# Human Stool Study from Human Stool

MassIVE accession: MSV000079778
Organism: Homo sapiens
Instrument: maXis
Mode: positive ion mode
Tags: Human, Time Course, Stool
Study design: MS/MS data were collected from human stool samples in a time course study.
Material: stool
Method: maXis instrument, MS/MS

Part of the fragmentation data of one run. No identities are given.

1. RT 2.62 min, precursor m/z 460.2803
120.0859 = 12
129.1020 = 25
136.0789 = 17
138.0531 = 12
152.0818 = 12
157.1380 = 11
159.1130 = 100
160.1227 = 10
161.0950 = 10
177.1077 = 11
180.1040 = 11
184.1102 = 12
185.1298 = 19
186.0889 = 10
187.1076 = 80
187.1446 = 15
188.1063 = 15
201.1276 = 17
206.0909 = 11
228.1754 = 10
233.1521 = 16
244.0843 = 15
256.1385 = 12
274.1778 = 10
281.0894 = 10
300.1919 = 14
442.1874 = 12
458.1998 = 17

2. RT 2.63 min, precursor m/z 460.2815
120.0827 = 10
129.1025 = 16
136.0759 = 10
140.0785 = 9
147.0797 = 9
155.0841 = 11
156.1013 = 9
157.0502 = 8
157.1354 = 32
159.1149 = 100
161.0940 = 20
169.0988 = 12
171.0783 = 9
185.1286 = 28
187.1081 = 53
201.1257 = 9
209.1090 = 11
210.0853 = 9
215.1379 = 9
217.0931 = 9
219.0715 = 10
228.1065 = 8
247.1108 = 10
248.1344 = 12
249.1089 = 9
300.1971 = 11
442.1664 = 9
458.1728 = 8

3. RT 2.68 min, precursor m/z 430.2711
116.0763 = 9
129.1043 = 12
136.0782 = 13
143.1201 = 100
144.1237 = 10
149.1063 = 8
150.0573 = 10
155.0839 = 10
171.1149 = 41
172.1154 = 8
185.1665 = 10
199.1140 = 8
199.1375 = 9
201.1253 = 11
211.1862 = 8
223.1472 = 9
228.1343 = 30
229.1272 = 10
234.0803 = 12
237.0876 = 8
243.0498 = 8
245.0935 = 8
268.1330 = 11
295.0957 = 14
313.2265 = 9
358.1782 = 9
386.1396 = 8
428.1776 = 9

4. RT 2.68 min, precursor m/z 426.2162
110.0726 = 25
116.0728 = 37
129.1024 = 31
130.0851 = 50
136.0779 = 71
139.0522 = 26
147.1135 = 33
153.0520 = 34
172.0666 = 38
181.0632 = 42
193.0978 = 28
204.1020 = 43
217.0823 = 98
226.1513 = 31
227.1443 = 25
234.0817 = 35
237.1274 = 55
244.0899 = 28
244.1714 = 100
244.2081 = 26
245.0824 = 42
266.1385 = 34
269.1205 = 31
270.1843 = 28
295.0894 = 59
319.1261 = 28
424.1444 = 29
424.1863 = 36

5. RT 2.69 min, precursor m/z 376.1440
129.1024 = 41
130.0877 = 33
136.0792 = 53
150.0586 = 48
155.1188 = 36
161.0602 = 51
164.0712 = 62
167.0728 = 58
183.1180 = 43
198.1130 = 34
201.1261 = 38
215.1423 = 43
235.0768 = 46
262.0627 = 36
263.0743 = 100
280.0765 = 33
282.0850 = 35
295.0999 = 38
308.0721 = 56
309.0831 = 41
310.0809 = 34
313.1069 = 55
316.1342 = 37
323.0962 = 67
325.0938 = 43
341.1079 = 53
374.1510 = 35
374.1774 = 47

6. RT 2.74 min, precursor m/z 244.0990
96.0434 = 12
103.0558 = 43
107.0503 = 33
130.0644 = 20
130.1029 = 13
131.0525 = 13
140.0725 = 14
152.0746 = 16
153.0543 = 13
154.0687 = 12
155.0764 = 12
156.0801 = 17
167.0740 = 49
168.0786 = 32
169.0805 = 16
170.0621 = 27
171.0600 = 14
172.1154 = 31
173.1137 = 13
182.0975 = 32
183.0997 = 18
197.0731 = 100
197.1128 = 12
198.0753 = 26
215.0822 = 86
216.0835 = 19
228.1040 = 13
244.1019 = 22

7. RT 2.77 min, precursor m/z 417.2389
110.0722 = 14
120.0858 = 21
129.1023 = 25
130.0888 = 20
143.1192 = 65
144.0820 = 17
152.0762 = 15
158.0980 = 100
159.0997 = 19
171.1145 = 22
173.1259 = 15
175.1263 = 18
178.0872 = 17
181.0558 = 22
187.0755 = 19
188.0716 = 19
201.1256 = 21
210.0868 = 16
214.0882 = 41
231.1134 = 62
231.1740 = 19
263.1060 = 16
273.1905 = 15
309.1265 = 16
332.1558 = 26
353.1135 = 18
376.1328 = 17
415.1935 = 22

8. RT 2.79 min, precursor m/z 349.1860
110.0736 = 14
129.1046 = 15
130.0701 = 8
136.0769 = 10
143.1216 = 11
147.0701 = 11
155.0805 = 9
183.0935 = 9
188.0766 = 8
209.0741 = 9
211.0894 = 11
212.0720 = 9
219.1058 = 9
222.0760 = 9
222.0808 = 11
231.1032 = 9
237.1320 = 14
257.0880 = 12
258.1170 = 9
265.0975 = 10
266.1039 = 10
283.1070 = 15
293.0922 = 11
311.1104 = 16
312.1095 = 9
313.1176 = 10
347.1328 = 13
349.1863 = 100

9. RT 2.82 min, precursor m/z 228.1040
115.0551 = 7
117.0611 = 5
118.0661 = 9
130.0677 = 25
142.0665 = 7
143.0747 = 68
144.0826 = 10
146.0615 = 8
154.0663 = 18
156.0826 = 16
157.0905 = 13
158.0984 = 100
167.0746 = 9
168.0825 = 33
169.0892 = 5
170.0991 = 5
183.0938 = 35
188.0726 = 7
196.0792 = 4
214.0887 = 7

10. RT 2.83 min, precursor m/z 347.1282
110.0743 = 37
120.0853 = 55
129.1050 = 59
153.0673 = 32
156.1032 = 57
171.0782 = 41
180.1046 = 100
188.0711 = 40
193.0791 = 36
195.0864 = 47
201.1275 = 71
202.0933 = 41
210.0834 = 33
211.0890 = 86
219.0880 = 40
222.0785 = 52
237.0995 = 42
247.0873 = 36
254.0801 = 48
256.1097 = 35
265.0985 = 53
283.1075 = 51
293.0984 = 40
301.1184 = 43
311.1057 = 86
312.1152 = 39
329.1102 = 61
345.1712 = 53

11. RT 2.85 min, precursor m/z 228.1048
115.0553 = 12
117.0606 = 4
118.0664 = 7
129.0700 = 3
130.0666 = 23
142.0663 = 6
143.0746 = 68
144.0819 = 11
146.0621 = 16
154.0670 = 23
156.0832 = 14
157.0903 = 15
158.0979 = 100
167.0753 = 13
168.0821 = 45
169.0884 = 5
183.0935 = 71
184.0968 = 8
188.0723 = 5
214.0889 = 5

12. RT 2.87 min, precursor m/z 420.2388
102.0555 = 21
110.0722 = 100
129.1024 = 66
136.0791 = 27
156.0815 = 22
158.0983 = 70
178.0905 = 45
188.0739 = 34
192.0684 = 21
192.1073 = 19
199.0753 = 20
201.1243 = 22
209.1412 = 40
214.0882 = 50
215.0949 = 19
225.1010 = 19
231.1120 = 36
232.1126 = 23
236.0714 = 23
253.0944 = 61
283.1825 = 18
338.6913 = 20
340.2033 = 19
364.1303 = 77
365.1250 = 20
372.1501 = 20
382.1385 = 54
418.1939 = 61

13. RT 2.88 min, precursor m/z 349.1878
110.0731 = 6
120.0822 = 12
129.1056 = 7
130.0885 = 10
136.0771 = 6
161.0614 = 5
168.0751 = 6
179.0669 = 5
180.0866 = 5
184.1153 = 6
188.0741 = 7
192.0673 = 6
195.0924 = 8
221.0731 = 6
234.0824 = 5
245.0675 = 6
254.0835 = 6
255.1120 = 5
258.1078 = 6
260.1094 = 7
262.1133 = 6
265.0975 = 6
283.1128 = 7
285.1293 = 5
291.1267 = 5
301.1192 = 15
311.1073 = 8
349.1891 = 100

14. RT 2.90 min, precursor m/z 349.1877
110.0722 = 12
120.0804 = 19
129.0739 = 6
129.1022 = 9
130.0881 = 10
131.0882 = 6
136.0768 = 10
139.0423 = 6
148.0774 = 8
151.0775 = 6
160.0747 = 8
166.0852 = 6
168.0842 = 9
175.1183 = 6
180.1001 = 7
182.0819 = 8
188.0706 = 10
205.0990 = 9
209.1326 = 6
211.0877 = 15
222.0809 = 7
239.0812 = 6
254.0890 = 8
258.1159 = 6
283.1147 = 10
311.1100 = 16
329.1160 = 8
349.1882 = 100

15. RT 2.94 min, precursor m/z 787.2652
147.1148 = 3
152.0684 = 4
183.1200 = 3
200.1587 = 3
217.0781 = 3
231.1205 = 3
276.1293 = 4
362.1548 = 3
387.1600 = 3
420.1765 = 3
428.1361 = 4
430.1601 = 4
445.2289 = 4
479.2367 = 4
497.2237 = 3
526.1956 = 3
546.2028 = 3
577.2669 = 17
578.2748 = 6
615.3137 = 5
639.2263 = 19
640.2274 = 3
643.3669 = 3
657.2387 = 100
658.2413 = 40
659.2422 = 8
768.2723 = 3
787.2645 = 62

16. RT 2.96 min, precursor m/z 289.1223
120.0826 = 11
129.1042 = 11
137.0632 = 8
144.0853 = 8
146.0645 = 9
146.1017 = 8
147.0838 = 8
156.0804 = 16
167.0736 = 12
168.0822 = 26
170.0985 = 100
171.1013 = 16
175.1185 = 9
180.0829 = 28
182.0959 = 20
184.0786 = 9
185.0943 = 12
186.0939 = 9
188.0764 = 13
210.0942 = 19
211.0941 = 9
212.0742 = 13
215.0902 = 7
216.1033 = 34
217.1084 = 8
226.0892 = 14
234.1177 = 8
244.1021 = 8

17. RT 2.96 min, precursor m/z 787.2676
116.0697 = 36
129.1076 = 33
150.0661 = 21
168.0633 = 18
187.1037 = 21
196.0782 = 17
345.1455 = 18
388.1602 = 17
396.2615 = 17
407.1526 = 22
428.2658 = 18
429.1410 = 17
447.1442 = 16
465.2187 = 18
560.2216 = 18
577.2640 = 24
597.2537 = 31
615.3113 = 28
639.2281 = 18
657.2405 = 100
658.2428 = 28
658.2504 = 31
659.2440 = 29
767.4249 = 19
768.3409 = 17
785.3135 = 17
785.4078 = 21
787.2654 = 81

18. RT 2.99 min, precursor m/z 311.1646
96.0474 = 7
103.0557 = 8
110.0704 = 8
112.0423 = 20
120.0818 = 17
146.0637 = 7
158.0802 = 7
175.0850 = 10
180.1009 = 6
180.1098 = 8
181.0550 = 6
190.0897 = 8
192.0730 = 6
193.0994 = 33
195.1151 = 6
209.1308 = 11
211.1101 = 57
212.1104 = 10
218.0863 = 7
220.1054 = 6
225.0886 = 9
250.1079 = 6
267.1419 = 6
275.0952 = 8
276.0984 = 6
293.1524 = 14
309.1851 = 11
311.1645 = 100

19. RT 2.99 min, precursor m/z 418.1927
110.0746 = 27
116.0709 = 27
120.0820 = 27
129.1042 = 32
134.0642 = 20
136.0780 = 33
146.0641 = 21
158.0994 = 34
159.0932 = 22
173.1293 = 28
178.0876 = 24
180.1094 = 22
193.1208 = 29
201.0956 = 23
220.1407 = 28
221.0982 = 20
227.0861 = 23
230.0833 = 39
231.1167 = 38
269.1758 = 23
277.1548 = 22
300.1208 = 20
318.1527 = 20
325.1327 = 21
384.1402 = 20
416.1861 = 54
416.2253 = 22
418.1907 = 100

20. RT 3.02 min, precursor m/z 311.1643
96.0478 = 11
110.0721 = 28
112.0427 = 10
120.0811 = 26
135.0427 = 11
136.0406 = 10
136.0747 = 18
139.0411 = 29
146.0603 = 13
147.0928 = 13
148.0873 = 10
148.1145 = 14
175.1206 = 12
176.1088 = 10
177.1075 = 10
181.0496 = 17
193.0982 = 49
202.0905 = 11
208.1002 = 10
209.1306 = 20
211.1120 = 32
232.0976 = 10
235.1109 = 12
236.0958 = 12
251.0964 = 15
309.1207 = 12
309.1870 = 45
311.1632 = 100

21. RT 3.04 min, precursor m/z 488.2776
112.0755 = 24
129.1056 = 37
132.1035 = 58
139.0394 = 25
143.1202 = 100
144.1236 = 27
146.0633 = 27
169.0632 = 36
171.1148 = 77
173.0892 = 24
174.0538 = 26
187.0742 = 31
189.1285 = 51
192.0679 = 26
201.0939 = 28
201.1281 = 26
215.1405 = 32
226.0849 = 31
229.1191 = 30
231.1016 = 24
242.1544 = 27
258.1110 = 39
295.0651 = 25
300.1622 = 49
313.1463 = 26
485.2285 = 27
486.1855 = 24
486.2310 = 23

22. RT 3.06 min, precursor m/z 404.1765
120.0830 = 7
128.0715 = 6
129.1037 = 8
132.1034 = 6
136.0784 = 10
143.1221 = 6
146.0615 = 10
149.0619 = 7
164.0689 = 9
193.0989 = 6
194.0813 = 7
203.0877 = 7
214.0496 = 72
215.0535 = 19
224.0922 = 7
226.1558 = 7
229.0895 = 6
233.1532 = 6
235.1097 = 9
241.1324 = 6
250.1141 = 10
286.1133 = 6
304.1169 = 6
372.1532 = 7
374.1235 = 6
402.1678 = 11
402.2096 = 8
404.1753 = 100

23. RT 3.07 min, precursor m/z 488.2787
129.1063 = 94
130.0899 = 75
134.0447 = 52
143.1197 = 84
146.0610 = 100
156.0740 = 54
158.0959 = 49
159.1078 = 47
173.0944 = 54
180.1013 = 75
187.1479 = 49
201.0929 = 55
202.0813 = 57
203.0921 = 55
209.0934 = 65
215.1426 = 48
216.0917 = 49
231.1028 = 59
236.0980 = 51
241.1570 = 48
258.1102 = 75
259.0941 = 61
282.1467 = 53
286.1352 = 52
290.1420 = 51
360.1457 = 66
444.2111 = 60
445.2279 = 64

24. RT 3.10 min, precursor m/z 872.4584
104.0587 = 22
186.0888 = 27
212.1077 = 23
213.1226 = 30
254.1544 = 31
283.1798 = 27
311.1825 = 23
345.1388 = 35
412.2244 = 42
436.1678 = 24
439.2408 = 23
445.2270 = 25
448.2668 = 26
461.2437 = 26
483.2929 = 30
493.2795 = 28
494.2809 = 25
500.2677 = 23
511.2918 = 38
513.2972 = 25
550.3005 = 24
557.1437 = 23
615.3186 = 100
616.3194 = 26
672.3365 = 99
673.3451 = 31
854.4792 = 32
872.4649 = 100

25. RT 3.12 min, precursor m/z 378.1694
110.0720 = 22
120.0825 = 90
129.1028 = 28
136.0766 = 31
148.0781 = 22
163.0405 = 21
177.1159 = 22
178.0887 = 23
183.0673 = 21
185.0955 = 100
186.0987 = 29
199.1131 = 20
200.0718 = 20
210.0907 = 21
213.0868 = 24
233.1652 = 98
234.1227 = 23
235.1116 = 28
240.1359 = 22
246.1192 = 22
250.1215 = 22
263.1427 = 45
295.1042 = 28
360.1147 = 24
360.1939 = 23
376.1845 = 23
376.2263 = 27
378.1700 = 20

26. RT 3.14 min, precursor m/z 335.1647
110.0718 = 6
114.1019 = 5
120.0825 = 11
123.0467 = 5
124.0740 = 7
129.1022 = 11
130.0897 = 5
135.0563 = 27
137.0629 = 5
139.0926 = 5
160.0801 = 7
165.0833 = 8
170.0598 = 5
181.0987 = 6
189.1036 = 6
190.1187 = 5
193.1366 = 6
195.1127 = 5
200.0881 = 5
217.1069 = 8
235.1100 = 94
236.1133 = 12
244.1050 = 5
270.1437 = 7
275.1371 = 5
320.1191 = 6
333.1725 = 6
335.1642 = 100

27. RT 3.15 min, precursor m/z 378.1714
110.0751 = 22
120.0828 = 100
121.0850 = 23
123.0459 = 22
129.1037 = 37
147.1177 = 28
163.0411 = 25
166.0898 = 47
167.0865 = 23
169.1044 = 25
172.0733 = 25
185.0936 = 98
199.1098 = 26
200.0699 = 30
210.0883 = 33
222.0712 = 26
225.0874 = 22
233.1675 = 64
236.1153 = 22
263.1442 = 24
265.1321 = 30
281.0840 = 23
295.0972 = 46
297.1142 = 25
303.1536 = 23
312.1250 = 22
358.1377 = 23
376.1802 = 56

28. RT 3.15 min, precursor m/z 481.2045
110.0714 = 76
120.0804 = 68
124.0775 = 61
127.0890 = 35
129.1039 = 47
136.0770 = 56
164.0728 = 34
187.0733 = 34
201.1250 = 38
222.1100 = 33
225.0770 = 46
227.1175 = 48
231.0966 = 40
233.0989 = 56
247.0678 = 35
249.0925 = 36
265.1273 = 37
279.1068 = 50
288.1368 = 44
295.0995 = 49
305.0828 = 49
323.0908 = 100
340.1192 = 35
341.1053 = 74
357.1215 = 33
358.1292 = 46
479.2133 = 52
481.2098 = 57

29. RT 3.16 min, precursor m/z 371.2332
110.0732 = 37
119.0535 = 33
120.0800 = 36
121.0679 = 40
128.0673 = 37
129.1044 = 77
130.0659 = 39
130.0887 = 37
133.0921 = 35
139.0777 = 37
143.1234 = 34
152.1119 = 34
157.0768 = 46
158.0623 = 56
158.1009 = 30
166.0878 = 30
175.0905 = 36
178.0867 = 33
185.0819 = 38
196.1477 = 48
197.1305 = 63
203.0827 = 38
210.0865 = 29
214.1096 = 100
251.1464 = 38
313.1350 = 30
325.1529 = 31
356.1732 = 33

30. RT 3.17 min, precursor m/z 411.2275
110.0729 = 79
111.0464 = 35
120.0828 = 42
129.1054 = 53
130.0858 = 41
136.0769 = 100
138.0682 = 38
140.0723 = 37
156.0809 = 54
157.1385 = 31
167.0821 = 37
174.0957 = 39
178.0850 = 31
179.0872 = 32
180.0765 = 42
180.1059 = 34
215.1483 = 33
220.1047 = 32
232.0982 = 36
234.1207 = 36
235.1269 = 39
244.1017 = 33
247.0544 = 32
251.1085 = 30
265.1257 = 34
298.1257 = 32
305.1080 = 37
409.1967 = 86
